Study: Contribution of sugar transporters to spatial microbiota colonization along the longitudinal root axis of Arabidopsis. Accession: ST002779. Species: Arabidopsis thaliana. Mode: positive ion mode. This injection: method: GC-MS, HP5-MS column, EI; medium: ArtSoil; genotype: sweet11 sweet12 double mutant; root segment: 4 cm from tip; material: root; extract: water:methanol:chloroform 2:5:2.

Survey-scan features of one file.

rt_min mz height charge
5.11 110.0 3.9e4 1
5.11 151.0 2.3e5 1
5.11 258.0 5.2e4 1
5.11 204.1 4.8e4 1
5.11 66.0 3.2e4 -
5.11 192.0 1.9e4 1
5.12 155.0 2.2e4 1
5.12 64.0 1.8e4 -
5.12 171.1 6.7e5 1
5.12 186.1 4.4e4 1
5.23 191.0 2.5e4 1
5.30 184.0 4.6e5 1
5.30 77.0 3.4e5 -
5.30 134.0 3.4e5 1
5.30 214.0 2.5e5 1
5.30 229.1 9.9e4 1
5.30 103.0 7.9e4 1
5.30 143.0 6.1e4 1
5.30 140.0 4.3e4 1
5.30 120.0 3.2e4 1
5.30 118.0 2.1e4 -
5.33 73.1 3.3e5 1
5.33 200.0 2.9e5 1
5.33 108.0 3.9e4 1
5.33 89.0 3.6e4 -
5.33 88.0 2.5e4 -
5.33 80.0 2.4e4 -
5.34 199.0 3.0e4 -
5.36 191.1 4.4e4 1
5.36 103.0 3.1e4 -
5.39 281.0 1.4e5 1
5.39 221.1 8.1e4 1
5.39 263.1 2.1e4 1
5.44 132.1 2.6e4 -
5.54 113.0 3.1e4 1
5.62 281.0 8.0e4 1
5.81 102.0 2.4e4 -
5.85 131.1 5.1e4 1
5.92 152.0 1.7e5 1
5.92 166.0 2.6e4 -
5.92 167.0 2.1e4 1
5.95 207.0 2.8e5 1
5.95 295.1 8.7e4 1
6.15 207.0 6.1e5 1
6.15 73.1 2.6e5 1
6.15 295.1 1.7e5 1
6.15 199.0 5.7e4 1
6.15 184.0 4.7e4 1
6.15 191.0 3.0e4 1
6.15 279.1 2.0e4 -
6.15 110.0 1.8e4 1
6.19 190.1 5.4e4 -
6.19 66.0 2.0e4 -
6.20 117.1 1.8e5 1
6.20 73.1 1.6e5 -
6.20 191.1 4.8e4 -
6.20 149.0 2.7e4 1
6.20 219.1 1.9e4 1
6.29 173.1 2.9e4 1
6.35 177.0 1.8e4 1
6.55 154.0 2.3e4 1
6.60 201.1 5.1e4 1
6.68 116.1 1.2e5 1
6.85 102.1 2.8e4 -
6.86 169.1 3.9e4 1
6.86 154.1 3.7e4 -
6.86 97.1 3.5e4 1
6.86 83.1 3.3e4 1
6.86 87.0 1.8e4 -
6.93 154.1 3.8e4 1
6.93 169.1 3.7e4 1
6.93 83.1 3.6e4 -
6.93 97.1 3.2e4 1
6.98 84.1 6.8e4 1
6.98 265.1 5.2e4 1
6.98 183.1 3.4e4 -
6.98 142.1 1.9e4 -
6.98 211.1 1.8e4 -
6.98 226.1 3.9e4 1
7.00 173.0 4.4e4 1
7.00 145.1 3.6e4 -
7.06 152.0 6.5e4 1
7.06 167.1 2.3e4 1
7.12 147.1 3.2e6 1
7.12 73.1 1.8e6 1
7.12 133.0 1.1e6 1
7.12 220.1 8.5e5 1
7.12 235.1 8.2e5 1
7.12 146.1 4.5e5 -
7.12 160.0 2.8e5 1
7.12 86.0 2.4e5 1
7.12 72.1 2.0e5 -
7.12 100.0 2.0e5 1
7.12 131.0 1.9e5 -
7.12 89.0 1.8e5 1
7.12 103.0 1.6e5 1
7.12 205.1 1.4e5 1
7.12 190.1 1.3e5 1
7.12 174.0 9.5e4 1
7.12 117.0 7.0e4 -
7.12 132.0 6.8e4 -
7.12 119.0 6.0e4 1
7.12 163.0 5.6e4 1
7.12 70.0 4.6e4 -
7.12 130.0 3.6e4 -
7.12 115.0 3.4e4 -
7.12 66.0 2.7e4 -
7.12 118.0 2.6e4 -
7.12 116.0 2.1e4 -
7.12 61.0 1.9e4 1
7.12 144.0 1.8e4 -
7.15 155.0 4.1e4 1
7.15 355.1 3.0e4 1
7.15 267.0 2.3e4 1
7.26 86.1 3.0e4 1
7.28 267.0 1.8e4 1
7.28 355.1 2.2e4 1
7.51 86.1 2.0e4 -
7.51 281.0 3.2e5 1
7.51 147.1 2.7e5 1
7.51 73.1 1.1e5 1
7.51 207.0 3.4e4 1
7.51 249.0 2.1e4 1
7.52 369.1 1.2e5 1
7.52 265.0 3.4e4 1
7.56 241.0 3.6e4 1
7.67 132.1 5.1e5 1
7.67 73.1 3.1e5 1
7.67 89.0 6.4e4 1
7.92 228.1 2.3e5 1
7.92 73.1 1.6e5 1
7.92 184.0 1.0e5 1
7.92 134.0 7.1e4 1
7.92 110.0 5.8e4 1
7.92 77.0 4.2e4 -
7.92 69.0 2.2e4 1
7.96 281.0 4.6e4 1
7.99 144.1 1.3e5 1
7.99 218.1 2.8e4 1
8.16 147.1 2.6e5 1
8.16 281.0 1.9e5 1
8.16 73.1 7.5e4 -
8.16 207.0 2.4e4 1
8.16 265.0 1.8e4 1
8.16 369.1 6.0e4 1
8.16 171.1 5.2e4 1
8.16 189.1 4.7e4 1
8.27 73.1 7.2e4 1
8.27 117.1 4.1e4 1
8.27 116.0 1.9e4 -
8.28 131.1 5.0e4 1
8.32 105.0 2.8e4 -
8.32 179.0 5.6e4 1
8.32 135.0 2.8e4 1
8.42 175.1 4.4e4 1
8.46 201.1 3.6e4 1
8.46 117.0 2.3e4 1
8.50 131.1 2.3e4 -
8.57 174.1 9.2e4 1
8.62 158.1 4.9e4 1
8.65 117.0 7.1e4 1
8.65 218.1 4.3e4 1
8.65 204.1 1.8e4 -
8.65 147.0 3.6e5 1
8.65 205.1 1.8e5 1
8.65 103.0 6.1e4 1
8.65 177.0 3.4e4 -
8.65 105.0 1.9e4 -
8.66 299.1 7.2e6 1
8.66 314.1 1.5e6 1
8.66 73.1 1.1e6 1
8.66 283.0 4.6e5 1
8.66 207.0 3.9e5 1
8.66 133.0 2.8e5 1
8.66 193.0 2.6e5 1
8.66 191.0 2.2e5 1
8.66 225.0 1.8e5 1
8.66 211.0 1.8e5 1
8.66 135.0 9.9e4 1
8.66 131.0 8.2e4 1
8.66 189.0 6.4e4 1
8.66 227.0 5.8e4 1
8.66 151.0 5.7e4 1
8.66 269.0 5.5e4 1
8.66 221.1 5.3e4 1
8.66 115.0 4.1e4 -
8.66 119.0 3.7e4 -
8.66 180.9 3.5e4 1
8.66 77.0 3.1e4 -
8.66 137.0 3.1e4 1
8.66 179.0 2.8e4 1
8.66 253.0 2.6e4 1
8.66 165.0 2.5e4 1
8.66 121.0 2.4e4 1
8.66 267.0 2.3e4 1
8.66 255.0 2.0e4 1
8.87 158.1 3.6e4 1
9.02 174.1 3.9e4 1
9.03 73.1 3.5e4 -
9.09 341.0 4.6e4 1
